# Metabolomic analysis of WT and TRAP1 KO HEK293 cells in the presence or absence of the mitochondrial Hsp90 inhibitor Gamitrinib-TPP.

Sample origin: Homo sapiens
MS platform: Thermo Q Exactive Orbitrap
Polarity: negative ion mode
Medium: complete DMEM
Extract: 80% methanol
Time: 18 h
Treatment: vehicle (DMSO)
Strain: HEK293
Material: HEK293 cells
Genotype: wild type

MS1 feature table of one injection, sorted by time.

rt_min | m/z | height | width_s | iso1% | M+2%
20.02 | 130.015 | 4.1e4 | 8 | - | -
20.02 | 103.999 | 3.6e4 | 6 | - | -
20.05 | 165.986 | 3.2e5 | 8 | - | -
20.05 | 72.993 | 1.8e5 | 6 | - | -
20.05 | 149.009 | 8.4e4 | 21 | - | -
20.05 | 89.025 | 6.0e4 | 7 | - | -
20.05 | 74.025 | 4.8e4 | 7 | - | -
20.05 | 89.996 | 4.4e4 | 6 | - | -
20.05 | 172.025 | 2.7e4 | 21 | - | -
20.07 | 103.004 | 2.8e5 | 15 | 3 | -
20.07 | 114.020 | 2.5e5 | 8 | - | -
20.07 | 88.988 | 1.3e5 | 5 | - | -
20.07 | 88.004 | 1.1e5 | 7 | - | -
20.07 | 99.020 | 9.8e4 | 11 | - | -
20.07 | 118.999 | 4.2e4 | 16 | - | -
20.07 | 82.030 | 2.7e4 | 6 | - | -
20.09 | 141.017 | 2.9e5 | 18 | - | -
20.09 | 85.004 | 1.8e5 | 5 | - | -
20.09 | 119.035 | 1.7e5 | 8 | - | -
20.14 | 88.004 | 9.7e4 | 10 | - | -
20.16 | 92.026 | 6.4e4 | 10 | - | -
20.16 | 107.025 | 5.7e4 | 11 | - | -
20.18 | 83.025 | 4.7e5 | 14 | - | -
20.18 | 85.004 | 1.8e5 | 5 | - | -
20.18 | 91.030 | 3.9e4 | 14 | - | -
20.21 | 137.036 | 7.0e4 | 14 | - | -
20.21 | 74.025 | 6.4e4 | 10 | - | -
20.23 | 128.035 | 1.8e5 | 15 | - | -
20.25 | 92.026 | 8.3e4 | 6 | - | -
20.32 | 155.002 | 4.7e5 | 19 | - | -
20.60 | 126.965 | 2.3e5 | 43 | - | -
20.60 | 145.963 | 1.6e5 | 41 | - | -
20.60 | 451.975 | 9.9e4 | 40 | - | -
20.60 | 362.970 | 6.7e4 | 43 | - | -
20.60 | 131.036 | 3.7e4 | 22 | - | -
20.60 | 142.015 | 2.9e4 | 8 | - | -
20.98 | 116.929 | 1.1e5 | 9 | - | -
20.98 | 146.966 | 1.0e5 | 66 | - | -
20.98 | 176.984 | 9.5e4 | 19 | - | -
20.98 | 232.979 | 9.4e4 | 16 | - | -
